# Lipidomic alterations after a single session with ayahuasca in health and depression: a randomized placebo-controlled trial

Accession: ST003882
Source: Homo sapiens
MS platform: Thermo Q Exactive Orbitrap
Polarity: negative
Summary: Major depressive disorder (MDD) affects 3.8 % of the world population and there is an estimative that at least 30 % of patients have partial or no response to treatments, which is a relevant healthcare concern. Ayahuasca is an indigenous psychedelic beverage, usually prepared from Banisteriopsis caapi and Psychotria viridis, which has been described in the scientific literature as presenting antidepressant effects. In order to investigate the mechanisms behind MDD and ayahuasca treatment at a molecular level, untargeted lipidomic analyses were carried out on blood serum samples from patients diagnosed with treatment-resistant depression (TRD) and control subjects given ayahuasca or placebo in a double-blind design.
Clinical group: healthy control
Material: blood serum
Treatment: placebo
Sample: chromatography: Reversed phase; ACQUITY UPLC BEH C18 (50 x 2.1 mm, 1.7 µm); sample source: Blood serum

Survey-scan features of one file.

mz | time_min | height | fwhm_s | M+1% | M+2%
814.9435 | 13.47 | 3.7e5 | 9 | - | -
174.9924 | 13.47 | 3.6e5 | 26 | - | -
219.9991 | 13.47 | 3.3e5 | 14 | - | -
425.0402 | 13.47 | 3.1e5 | 14 | - | -
234.9757 | 13.47 | 3.0e5 | 21 | - | -
535.9560 | 13.47 | 2.9e5 | 7 | - | -
276.9314 | 13.47 | 2.9e5 | 12 | - | -
157.0356 | 13.47 | 2.8e5 | 23 | - | -
503.0253 | 13.47 | 2.6e5 | 9 | - | -
584.9918 | 13.47 | 2.2e5 | 10 | - | -
912.9221 | 13.47 | 2.0e5 | 7 | - | -
687.0275 | 13.47 | 2.0e5 | 7 | - | -
382.9819 | 13.47 | 1.7e5 | 14 | - | -
389.2905 | 13.47 | 1.6e5 | 10 | - | -
542.9915 | 13.48 | 2.8e5 | 17 | - | -
336.9664 | 13.48 | 2.8e5 | 18 | - | -
363.0074 | 13.48 | 2.7e5 | 16 | - | -
188.0051 | 13.48 | 1.9e5 | 9 | - | -
346.9963 | 13.48 | 1.8e5 | 7 | - | -
421.0509 | 13.48 | 1.8e5 | 15 | - | -
203.9827 | 13.50 | 4.6e5 | 25 | - | -
751.5685 | 13.50 | 4.4e5 | 5 | - | -
683.5940 | 13.50 | 3.9e5 | 16 | - | -
502.0285 | 13.50 | 2.6e5 | 8 | - | -
389.1819 | 13.50 | 2.6e5 | 14 | - | -
525.0196 | 13.50 | 2.5e5 | 12 | - | -
411.1792 | 13.50 | 2.4e5 | 6 | - | -
379.9886 | 13.50 | 2.1e5 | 16 | - | -
447.2240 | 13.50 | 2.1e5 | 13 | - | -
139.0070 | 13.50 | 2.0e5 | 12 | - | -
552.2662 | 13.50 | 1.8e5 | 14 | - | -
363.2022 | 13.50 | 1.8e5 | 5 | - | -
536.2715 | 13.50 | 1.7e5 | 13 | - | -
361.1869 | 13.50 | 1.5e5 | 16 | - | -
380.0051 | 13.51 | 3.2e5 | 12 | - | -
618.9773 | 13.51 | 3.1e5 | 10 | - | -
379.1532 | 13.51 | 2.4e5 | 4 | - | -
475.2547 | 13.51 | 2.2e5 | 25 | - | -
630.9584 | 13.51 | 2.2e5 | 9 | - | -
494.2244 | 13.51 | 2.1e5 | 7 | - | -
419.2287 | 13.51 | 1.8e5 | 14 | - | -
461.2395 | 13.51 | 1.8e5 | 14 | - | -
676.9930 | 13.51 | 1.8e5 | 4 | - | -
317.1968 | 13.51 | 1.7e5 | 14 | - | -
142.0121 | 13.51 | 1.4e5 | 15 | - | -
450.1984 | 13.52 | 2.1e5 | 8 | - | -
423.1791 | 13.52 | 1.7e5 | 5 | - | -
467.2054 | 13.52 | 1.7e5 | 15 | - | -
333.1917 | 13.52 | 1.6e5 | 9 | - | -
226.1450 | 13.52 | 1.6e5 | 16 | - | -
213.1137 | 13.52 | 1.4e5 | 5 | - | -
367.1529 | 13.52 | 1.4e5 | 14 | - | -
534.9859 | 13.53 | 2.2e5 | 12 | - | -
287.1137 | 13.53 | 1.8e5 | 7 | - | -
275.1503 | 13.53 | 1.7e5 | 13 | - | -
313.1296 | 13.53 | 1.3e5 | 9 | - | -
224.9928 | 13.55 | 4.6e5 | 19 | - | -
189.9796 | 13.55 | 2.6e5 | 31 | - | -
675.9951 | 13.55 | 2.2e5 | 10 | - | -
429.2496 | 13.55 | 2.0e5 | 10 | - | -
509.2532 | 13.55 | 2.0e5 | 6 | - | -
489.2708 | 13.55 | 2.0e5 | 15 | - | -
273.0980 | 13.55 | 1.8e5 | 5 | - | -
712.9607 | 13.55 | 1.7e5 | 3 | - | -
349.1426 | 13.55 | 1.6e5 | 4 | - | -
359.2079 | 13.55 | 1.5e5 | 16 | - | -
127.9965 | 13.55 | 1.5e5 | 13 | - | -
572.9442 | 13.55 | 1.3e5 | 10 | - | -
457.2438 | 13.55 | 1.1e5 | 4 | - | -
451.2109 | 13.56 | 2.5e5 | 11 | - | -
371.1712 | 13.56 | 2.3e5 | 9 | - | -
362.0155 | 13.56 | 2.1e5 | 12 | - | -
531.3172 | 13.56 | 1.8e5 | 14 | - | -
415.1971 | 13.56 | 1.7e5 | 10 | - | -
502.9885 | 13.56 | 1.4e5 | 10 | - | -
361.2233 | 13.56 | 1.2e5 | 7 | - | -
379.1974 | 13.56 | 1.2e5 | 4 | - | -
403.2705 | 13.57 | 1.9e5 | 7 | - | -
327.1805 | 13.57 | 1.6e5 | 10 | - | -
422.9355 | 13.57 | 1.5e5 | 5 | - | -
533.2948 | 13.57 | 1.3e5 | 10 | - | -
459.2240 | 13.57 | 1.2e5 | 5 | - | -
216.9857 | 13.58 | 3.5e5 | 8 | - | -
359.1711 | 13.58 | 2.6e5 | 7 | - | -
229.1078 | 13.58 | 1.8e5 | 5 | - | -
417.2495 | 13.58 | 1.6e5 | 10 | - | -
217.0201 | 13.61 | 2.3e5 | 11 | - | -
779.5905 | 13.62 | 2.3e5 | 6 | - | -
217.0243 | 13.62 | 2.2e5 | 11 | - | -
763.0130 | 13.62 | 1.9e5 | 5 | - | -
478.2291 | 13.62 | 1.7e5 | 15 | - | -
779.9934 | 13.62 | 1.4e5 | 6 | - | -
493.3381 | 13.62 | 1.4e5 | 5 | - | -
403.2340 | 13.62 | 1.3e5 | 6 | - | -
419.2654 | 13.62 | 1.3e5 | 7 | - | -
473.2757 | 13.63 | 2.5e5 | 14 | - | -
433.2078 | 13.63 | 1.7e5 | 9 | - | -
491.2861 | 13.63 | 1.1e5 | 6 | - | -
449.0977 | 13.64 | 2.0e5 | 13 | - | -
389.2181 | 13.64 | 1.5e5 | 5 | - | -
433.2443 | 13.66 | 1.8e5 | 13 | - | -
443.2287 | 13.66 | 1.0e5 | 5 | - | -
289.1294 | 13.66 | 8.6e4 | 5 | - | -
375.2387 | 13.67 | 1.9e5 | 11 | - | -
457.2809 | 13.67 | 1.4e5 | 7 | - | -
229.1805 | 13.67 | 1.0e5 | 9 | - | -
188.0050 | 13.67 | 9.0e4 | 7 | - | -
136.0165 | 13.67 | 7.1e4 | 8 | - | -
141.0111 | 13.68 | 3.9e5 | 10 | - | -
141.0118 | 13.68 | 2.6e5 | 17 | - | -
216.9857 | 13.68 | 2.4e5 | 6 | - | -
525.0192 | 13.68 | 1.4e5 | 4 | - | -
213.0157 | 13.68 | 1.1e5 | 5 | - | -
712.9616 | 13.68 | 9.6e4 | 5 | - | -
264.9461 | 13.69 | 4.2e5 | 16 | - | -
141.0243 | 13.69 | 1.4e5 | 11 | - | -
287.1138 | 13.69 | 9.5e4 | 7 | - | -
136.8631 | 13.70 | 3.2e5 | 18 | - | -
218.0428 | 13.70 | 1.4e5 | 11 | - | -
354.0135 | 13.70 | 1.0e5 | 7 | - | -
171.0275 | 13.72 | 1.2e5 | 7 | - | -
237.9928 | 13.72 | 1.2e5 | 10 | - | -
240.0586 | 13.72 | 8.5e4 | 4 | - | -
247.0135 | 13.73 | 2.4e5 | 10 | - | -
231.0361 | 13.73 | 8.4e4 | 4 | - | -
399.2023 | 13.73 | 7.8e4 | 5 | - | -
174.0019 | 13.74 | 2.6e5 | 7 | - | -
209.0043 | 13.74 | 1.2e5 | 8 | - | -
125.9001 | 13.75 | 2.9e5 | 10 | - | -
141.0624 | 13.75 | 1.5e5 | 12 | - | -
260.9536 | 13.75 | 1.5e5 | 4 | - | -
347.1707 | 13.75 | 8.4e4 | 10 | - | -
358.9345 | 13.77 | 3.8e5 | 6 | - | -
352.9173 | 13.77 | 3.3e5 | 5 | - | -
434.9199 | 13.77 | 2.3e5 | 5 | - | -
282.9482 | 13.77 | 2.3e5 | 7 | - | -
516.9222 | 13.77 | 1.7e5 | 5 | - | -
178.9506 | 13.77 | 1.4e5 | 6 | - | -
117.0194 | 13.78 | 3.5e5 | 5 | - | -
178.9632 | 13.78 | 3.0e5 | 8 | - | -
215.1652 | 13.78 | 1.0e5 | 16 | - | -
269.1760 | 13.78 | 8.7e4 | 9 | - | -
256.9455 | 13.78 | 8.6e4 | 7 | - | -
674.9132 | 13.78 | 7.6e4 | 4 | - | -
327.1450 | 13.78 | 7.4e4 | 10 | - | -
243.1963 | 13.79 | 9.6e4 | 9 | - | -
336.8593 | 13.79 | 9.2e4 | 6 | - | -
230.0279 | 13.79 | 9.2e4 | 6 | - | -
285.2704 | 13.79 | 8.2e4 | 4 | - | -
270.2523 | 13.79 | 7.9e4 | 6 | - | -
223.7986 | 13.80 | 1.8e5 | 8 | - | -
216.9094 | 13.80 | 9.8e4 | 4 | - | -
217.0858 | 13.80 | 9.2e4 | 5 | - | -
147.9630 | 13.82 | 1.2e5 | 16 | - | -
167.0713 | 13.83 | 8.2e4 | 13 | - | -
287.1138 | 13.83 | 7.6e4 | 5 | - | -
213.0156 | 13.83 | 7.1e4 | 4 | - | -
148.9701 | 13.84 | 1.8e5 | 13 | - | -
251.9810 | 13.87 | 9.3e4 | 7 | - | -
403.1971 | 13.88 | 7.9e4 | 10 | - | -
330.8927 | 13.91 | 7.4e4 | 10 | - | -
